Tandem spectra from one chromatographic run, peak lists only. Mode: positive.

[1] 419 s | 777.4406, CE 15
(772.3278, 791) (767.5483, 902) (761.9067, 737) (760.5539, 1000) (758.7999, 567) (749.5932, 745) (746.4958, 439) (737.9276, 484) (726.3903, 476) (724.2328, 509) (723.8596, 526) (712.8340, 907) (593.0429, 431) (498.2084, 596) (320.1350, 464) (129.1049, 432) (86.0967, 617) (84.0441, 459)

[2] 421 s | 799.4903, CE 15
(786.8442, 802) (781.9203, 637) (779.4044, 642) (766.6017, 620) (747.0337, 562) (707.7448, 594) (705.0694, 562) (682.8931, 503) (662.5137, 727) (614.0685, 679) (533.5975, 626) (129.1027, 1000) (120.0819, 679) (101.0730, 605) (86.0969, 834) (84.0799, 823) (84.0439, 578) (70.0673, 661)

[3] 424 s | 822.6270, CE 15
(817.7528, 1000) (813.9132, 764) (807.2090, 739) (803.5027, 588) (803.2362, 641) (801.7505, 634) (799.6118, 705) (790.1221, 585) (787.9628, 606) (769.0795, 574) (767.1663, 627) (760.4562, 525) (750.6517, 549) (747.7559, 673) (730.2302, 722) (596.9821, 518) (129.1021, 676) (86.0947, 681)

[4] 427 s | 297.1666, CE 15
(297.1660, 1000) (214.1182, 91) (210.1836, 86) (190.8287, 82) (185.8349, 114) (183.2342, 103) (152.1740, 99) (138.1844, 112) (116.9246, 123) (115.9163, 110) (115.0604, 100) (103.0670, 190) (96.8559, 89) (86.0119, 101) (73.9027, 100) (60.8981, 235) (58.9419, 83) (57.0083, 107)

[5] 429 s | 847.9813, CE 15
(845.2016, 750) (844.7940, 518) (843.3555, 997) (841.0700, 408) (839.9554, 676) (827.8151, 679) (827.6759, 464) (823.3610, 500) (823.2664, 568) (822.4779, 458) (819.2334, 586) (802.1837, 1000) (794.2615, 595) (793.9429, 729) (784.7551, 464) (775.3736, 426) (718.1439, 845) (84.0804, 530)

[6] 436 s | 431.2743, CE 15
(431.2741, 1000) (347.7634, 30) (329.1243, 31) (328.9130, 23) (327.2684, 18) (313.7534, 38) (305.8020, 30) (300.2900, 18) (298.1568, 19) (293.9821, 22) (290.8053, 18) (288.1525, 31) (267.8438, 18) (258.0014, 27) (221.8622, 21) (204.8316, 21) (203.0121, 30) (145.1027, 38)

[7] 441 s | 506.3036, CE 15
(506.3044, 1000) (496.3486, 26) (493.4955, 12) (492.3027, 20) (422.4609, 12) (418.1400, 12) (408.6824, 11) (379.2581, 17) (371.3698, 11) (363.1299, 11) (339.2032, 14) (332.0205, 17) (329.1949, 10) (321.2024, 16) (300.3271, 24) (247.1554, 15) (215.0578, 11) (70.9799, 12)

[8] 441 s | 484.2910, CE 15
(484.2907, 1000) (445.1364, 29) (439.7355, 18) (407.1991, 16) (405.3068, 15) (374.7455, 18) (360.7390, 25) (335.7722, 13) (325.3432, 17) (276.0790, 18) (275.1642, 17) (247.1351, 21) (228.0280, 31) (210.0633, 13) (207.0932, 14) (201.1233, 15) (200.1383, 19) (97.1012, 15)

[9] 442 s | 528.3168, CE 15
(528.3165, 1000) (526.6284, 14) (504.8622, 37) (472.1903, 32) (444.6741, 13) (429.1913, 14) (424.2489, 19) (399.1439, 15) (371.1280, 13) (330.7463, 15) (312.1626, 19) (284.2210, 13) (272.0656, 16) (255.1108, 14) (249.0555, 13) (158.9744, 16) (111.1137, 15) (105.0714, 14)

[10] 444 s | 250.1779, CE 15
(215.7724, 353) (200.9591, 1000) (167.8627, 264) (145.8316, 396) (133.0631, 261) (132.1213, 608) (131.1600, 406) (128.9374, 382) (119.1421, 442) (101.0020, 459) (99.0248, 618) (87.0543, 307) (79.0351, 286) (70.9173, 420) (67.8974, 417) (55.0055, 286) (54.9600, 458) (52.9231, 459)

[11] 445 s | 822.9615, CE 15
(812.1434, 911) (805.7375, 373) (803.9398, 468) (801.1138, 562) (799.3944, 398) (794.6458, 786) (791.9864, 542) (762.3089, 562) (755.4681, 1000) (751.8100, 343) (741.8316, 965) (720.4706, 373) (668.5000, 632) (632.9063, 527) (586.8177, 353) (446.7113, 428) (109.1507, 950) (84.0456, 353)

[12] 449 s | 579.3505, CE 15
(579.3517, 1000) (575.9979, 7) (572.0083, 9) (566.9773, 9) (564.6907, 6) (544.5906, 5) (544.3082, 5) (508.3164, 6) (461.2075, 7) (447.4023, 5) (436.6684, 6) (436.3243, 7) (391.8420, 12) (385.8901, 6) (283.7808, 20) (219.1040, 5) (213.1121, 11) (101.0728, 5)

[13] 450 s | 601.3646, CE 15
(601.3648, 1000) (584.1723, 16) (583.9399, 19) (564.3419, 13) (512.3282, 15) (478.5737, 12) (453.1760, 12) (434.1605, 17) (434.0658, 12) (429.3115, 17) (401.1680, 14) (372.2812, 24) (348.4247, 13) (337.0018, 22) (320.8091, 14) (313.2003, 12) (157.1009, 18) (107.0896, 22)

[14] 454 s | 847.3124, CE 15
(835.0959, 748) (833.4240, 383) (825.2695, 302) (817.0149, 400) (816.9276, 319) (814.3935, 274) (795.7281, 417) (774.4057, 604) (766.7530, 326) (711.0803, 284) (710.0840, 274) (707.8079, 281) (644.3397, 256) (441.1741, 251) (390.8487, 253) (231.1144, 294) (111.9423, 1000) (84.0806, 270)

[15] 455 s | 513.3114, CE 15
(513.3127, 1000) (491.2766, 61) (482.8643, 45) (469.0667, 34) (433.2438, 42) (419.2200, 34) (388.9979, 59) (381.1229, 33) (379.7437, 41) (369.3323, 31) (310.8292, 62) (231.1142, 51) (192.7750, 50) (189.0430, 60) (147.9982, 38) (102.0926, 31) (96.0539, 34) (87.0410, 32)

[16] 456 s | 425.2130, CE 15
(425.2129, 1000) (416.4468, 12) (395.4225, 24) (376.7615, 12) (340.7193, 16) (303.2313, 17) (276.9092, 12) (118.0425, 20) (116.0645, 17) (99.8892, 19) (91.8626, 12) (79.9020, 22) (76.0989, 17) (68.8831, 22) (63.0599, 28) (62.9992, 30) (58.9604, 27) (55.9658, 20)

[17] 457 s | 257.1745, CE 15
(250.8919, 1000) (234.8839, 690) (234.1555, 380) (216.2342, 408) (213.1151, 366) (197.0835, 408) (196.8874, 324) (193.1012, 465) (189.0032, 338) (174.8649, 365) (167.8673, 393) (164.9868, 465) (163.0796, 380) (145.0764, 366) (136.0220, 352) (115.9656, 856) (112.9680, 350) (98.9631, 563)

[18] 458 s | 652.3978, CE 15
(652.3962, 1000) (632.0324, 34) (629.6764, 15) (629.3630, 19) (614.1796, 21) (612.4448, 19) (594.8532, 13) (594.3397, 22) (554.4250, 15) (545.3008, 16) (529.3777, 13) (521.1458, 12) (507.2206, 23) (470.8005, 13) (394.4420, 86) (324.2467, 18) (252.9789, 13) (235.0534, 228)

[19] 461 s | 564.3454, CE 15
(564.3444, 1000) (435.7996, 31) (369.4356, 38) (368.3727, 37) (328.6655, 38) (293.2856, 31) (240.9527, 31) (206.7847, 36) (186.2296, 29) (184.0731, 60) (165.0307, 36) (141.1772, 32) (133.0620, 47) (110.1037, 32) (80.9711, 39) (69.1010, 69) (65.9509, 48) (58.0082, 54)

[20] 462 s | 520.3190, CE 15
(520.3196, 1000) (514.1777, 20) (506.2607, 18) (501.3260, 12) (483.2334, 18) (475.5452, 11) (470.5003, 13) (399.2616, 17) (393.8340, 15) (352.2603, 14) (347.2062, 17) (343.3537, 12) (309.1745, 12) (184.0726, 11) (181.0997, 11) (145.0847, 19) (131.0866, 25) (87.0446, 12)

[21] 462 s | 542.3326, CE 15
(542.3320, 1000) (521.5651, 25) (520.6464, 16) (520.6346, 24) (508.2007, 10) (506.2870, 13) (491.9497, 16) (455.8037, 12) (447.2543, 14) (445.0706, 13) (410.9581, 11) (321.0746, 10) (184.0729, 36) (158.1076, 18) (125.1696, 13) (124.9961, 10) (114.8925, 40) (89.0581, 10)

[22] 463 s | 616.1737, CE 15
(616.1740, 1000) (559.1686, 36) (558.1650, 333) (557.1602, 729) (499.1501, 145) (498.1473, 334) (497.1423, 35)

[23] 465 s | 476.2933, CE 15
(476.2915, 1000) (460.2305, 38) (433.2483, 43) (391.6827, 81) (349.6801, 388) (342.9013, 102) (334.1025, 37) (332.1873, 55) (315.1760, 43) (264.9465, 35) (255.7449, 191) (231.1541, 38) (229.9338, 179) (229.1445, 126) (202.2078, 73) (147.1200, 38) (144.0202, 77) (129.9832, 48)

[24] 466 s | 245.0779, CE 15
(227.0620, 414) (204.0274, 328) (200.1459, 569) (198.1327, 276) (187.1510, 328) (187.1035, 698) (187.0974, 376) (179.0017, 310) (162.9219, 276) (160.0931, 672) (157.1013, 535) (148.0771, 448) (146.8920, 379) (143.9215, 672) (140.9679, 466) (94.9825, 379) (84.9567, 345) (81.0906, 1000)

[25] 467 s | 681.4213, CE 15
(681.4221, 1000) (638.8993, 14) (638.3838, 10) (638.1432, 7) (625.5017, 8) (622.9904, 7) (594.1591, 7) (552.5308, 14) (545.8535, 8) (525.9138, 12) (498.7391, 8) (463.7519, 7) (454.0118, 7) (428.0253, 7) (406.8128, 9) (402.6834, 7) (274.7944, 7) (178.1373, 10)

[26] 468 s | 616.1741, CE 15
(616.1754, 1000) (559.1661, 78) (558.1647, 289) (557.1614, 708) (499.1522, 122) (498.1481, 360) (497.1441, 31) (298.2703, 30) (78.0806, 36) (65.9783, 35)

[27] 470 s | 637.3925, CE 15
(637.3926, 1000) (623.3539, 10) (615.7397, 9) (613.0126, 14) (607.5953, 10) (598.0378, 9) (596.1581, 10) (577.7573, 11) (576.4758, 17) (574.3674, 28) (571.3368, 11) (548.7294, 9) (517.7064, 8) (496.4067, 14) (385.2635, 9) (253.1644, 9) (186.1270, 18) (129.0939, 12)

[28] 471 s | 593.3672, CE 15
(593.3670, 1000) (579.9852, 16) (574.3099, 9) (571.3386, 10) (570.4143, 11) (557.4136, 10) (543.8221, 17) (529.2544, 10) (528.3210, 11) (519.2908, 8) (510.9988, 8) (495.1844, 9) (489.8450, 10) (455.2202, 8) (428.2239, 8) (331.9762, 9) (307.2407, 9) (257.1288, 9)

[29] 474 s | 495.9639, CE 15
(495.9641, 1000) (486.2220, 63) (481.9323, 43) (479.2131, 50) (471.7395, 34) (451.9300, 63) (412.7188, 39) (371.0016, 48) (364.2300, 69) (357.2206, 41) (340.8448, 44) (338.2657, 43) (296.7735, 48) (203.1157, 71) (197.1186, 40) (196.8098, 35) (170.0827, 39) (86.0990, 37)

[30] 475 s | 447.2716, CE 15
(447.2726, 1000) (445.5264, 41) (432.0631, 26) (404.2380, 33) (358.9521, 29) (354.7420, 27) (312.8011, 25) (280.8925, 26) (243.1516, 29) (214.9656, 32) (168.0581, 28) (147.9962, 29) (145.0363, 64) (139.0716, 28) (110.0716, 28) (93.0668, 27) (91.0547, 40) (57.0715, 45)

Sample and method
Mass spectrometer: Waters SYNAPT G2-S
